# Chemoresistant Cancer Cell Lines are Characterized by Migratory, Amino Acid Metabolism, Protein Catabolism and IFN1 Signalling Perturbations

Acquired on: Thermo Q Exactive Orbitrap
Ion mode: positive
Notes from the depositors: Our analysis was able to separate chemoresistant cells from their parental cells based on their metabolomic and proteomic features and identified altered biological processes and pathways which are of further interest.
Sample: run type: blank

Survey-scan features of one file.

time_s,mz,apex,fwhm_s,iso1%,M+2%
91,329.8449,5.3e5,15,-,-
91,113.0709,4.6e5,6,-,-
93,235.8730,5.8e5,7,-,-
93,507.7095,5.2e5,14,-,-
93,100.1121,4.8e5,8,-,-
94,147.0036,1.3e6,11,-,-
94,146.9607,1.3e6,10,-,-
94,130.1590,4.9e5,46,-,-
95,233.9602,4.2e5,6,-,-
96,146.9330,7.2e5,72,-,-
96,239.1389,4.6e5,15,-,-
97,146.9350,6.6e5,27,-,-
97,106.9571,5.4e5,8,-,-
97,244.7898,4.9e5,11,-,-
98,515.6741,5.4e5,26,-,-
98,106.0864,5.0e5,28,-,-
98,597.6389,4.7e5,19,-,-
98,376.7478,4.6e5,17,-,-
98,217.1070,3.7e5,5,-,-
99,146.9641,6.9e5,8,-,-
99,463.6813,6.7e5,8,-,-
99,194.8940,4.0e5,15,-,-
100,461.6843,5.8e5,31,-,-
101,144.9589,6.5e5,6,-,-
102,129.9578,4.8e5,7,-,-
102,88.0756,4.1e5,47,-,-
103,146.9572,1.1e6,8,-,-
103,192.1385,8.9e5,38,-,-
103,147.0290,6.1e5,6,-,-
103,233.9539,5.6e5,5,-,-
103,249.1848,4.6e5,8,-,-
104,329.8454,5.4e5,7,-,-
104,331.7238,5.3e5,30,-,-
104,151.0967,5.0e5,14,-,-
105,256.0589,4.6e5,14,-,-
108,224.1281,5.2e5,10,-,-
108,684.5725,5.4e5,16,-,-
108,123.0551,5.2e5,52,-,-
108,235.8738,4.8e5,7,-,-
108,233.8758,4.7e5,8,-,-
